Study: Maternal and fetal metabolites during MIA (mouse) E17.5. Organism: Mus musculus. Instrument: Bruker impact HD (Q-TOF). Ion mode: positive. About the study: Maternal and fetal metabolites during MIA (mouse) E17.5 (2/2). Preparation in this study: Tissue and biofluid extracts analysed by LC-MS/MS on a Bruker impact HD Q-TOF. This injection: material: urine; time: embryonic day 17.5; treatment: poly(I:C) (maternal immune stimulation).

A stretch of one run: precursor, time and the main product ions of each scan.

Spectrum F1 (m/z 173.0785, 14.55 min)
84.958 = 9
90.870 = 12
90.905 = 14
99.003 = 9
103.999 = 8
125.944 = 9
125.987 = 12
128.018 = 10
130.089 = 10
130.969 = 22
131.931 = 5
131.943 = 9
143.994 = 24
147.061 = 9
148.981 = 32
150.011 = 49
163.001 = 13
168.980 = 10
173.079 = 100

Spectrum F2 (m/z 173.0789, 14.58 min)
89.941 = 8
108.042 = 8
121.066 = 18
125.965 = 11
130.084 = 12
131.930 = 16
132.004 = 21
133.968 = 14
143.966 = 8
143.992 = 12
149.939 = 29
150.014 = 100
151.016 = 13
151.995 = 8
154.962 = 10
156.971 = 8
173.077 = 44

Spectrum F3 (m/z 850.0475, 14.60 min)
157.028 = 3
171.956 = 2
175.989 = 4
228.926 = 2
234.970 = 2
245.934 = 7
257.942 = 3
267.995 = 3
299.922 = 4
309.930 = 3
315.937 = 3
317.946 = 4
325.934 = 5
340.920 = 3
344.933 = 4
359.786 = 5
386.368 = 5
388.979 = 3
432.954 = 3
460.984 = 3
523.959 = 4
543.948 = 4
583.964 = 7
614.698 = 2
655.966 = 10
660.156 = 3
675.973 = 13
697.972 = 3
703.640 = 3
713.680 = 3
732.593 = 3
761.023 = 3
808.001 = 100
808.088 = 3
809.000 = 21
850.048 = 36

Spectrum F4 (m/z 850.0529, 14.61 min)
102.036 = 3
216.960 = 3
248.921 = 3
268.924 = 2
299.993 = 3
318.915 = 2
339.948 = 3
352.812 = 2
418.772 = 3
463.013 = 3
543.926 = 3
543.967 = 4
552.010 = 3
557.069 = 4
562.713 = 3
563.984 = 4
565.984 = 5
587.374 = 2
590.167 = 2
624.680 = 3
655.977 = 3
656.970 = 3
665.755 = 3
675.975 = 11
695.680 = 3
722.724 = 4
729.618 = 3
736.236 = 3
740.888 = 3
774.192 = 3
807.852 = 2
807.918 = 3
808.000 = 100
808.998 = 30
810.023 = 3
850.047 = 27

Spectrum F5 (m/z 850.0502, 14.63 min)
155.987 = 4
241.091 = 4
246.922 = 4
252.986 = 4
254.975 = 4
256.961 = 4
257.964 = 4
258.955 = 4
267.017 = 3
288.698 = 6
320.917 = 7
328.977 = 4
339.936 = 6
411.939 = 4
429.140 = 4
431.941 = 10
451.923 = 4
499.766 = 4
536.697 = 3
543.921 = 3
543.968 = 5
563.920 = 3
583.977 = 3
609.701 = 4
630.929 = 5
647.665 = 4
648.768 = 4
655.967 = 5
675.975 = 25
694.001 = 9
730.792 = 4
785.603 = 5
807.996 = 100
809.004 = 20
812.065 = 4
850.042 = 45

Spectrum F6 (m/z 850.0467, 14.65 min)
83.022 = 4
135.005 = 3
176.944 = 3
177.218 = 2
183.956 = 3
227.922 = 2
231.902 = 3
234.966 = 3
236.963 = 3
264.031 = 3
302.927 = 3
319.930 = 8
360.926 = 4
451.966 = 3
460.990 = 4
545.976 = 3
564.003 = 8
578.633 = 2
586.005 = 3
620.868 = 3
657.009 = 3
659.709 = 3
675.973 = 7
676.005 = 6
676.997 = 3
683.983 = 3
693.994 = 3
710.122 = 2
746.680 = 3
782.396 = 3
786.714 = 3
807.862 = 4
808.002 = 100
809.020 = 10
846.255 = 3
850.047 = 48

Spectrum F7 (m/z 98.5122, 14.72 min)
86.007 = 24
87.004 = 69
88.005 = 10
90.952 = 11
90.989 = 14
96.009 = 100

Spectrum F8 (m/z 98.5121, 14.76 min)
87.004 = 100
96.010 = 59

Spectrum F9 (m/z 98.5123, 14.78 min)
87.004 = 100
88.010 = 11
96.007 = 84

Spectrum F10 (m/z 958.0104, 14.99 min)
404.760 = 8
467.898 = 8
469.945 = 7
565.988 = 10
601.948 = 9
677.975 = 8
691.955 = 6
693.921 = 7
718.571 = 11
742.615 = 7
825.981 = 14
826.718 = 5
844.003 = 4
923.044 = 6
924.036 = 7
954.589 = 5
955.988 = 8
957.997 = 100
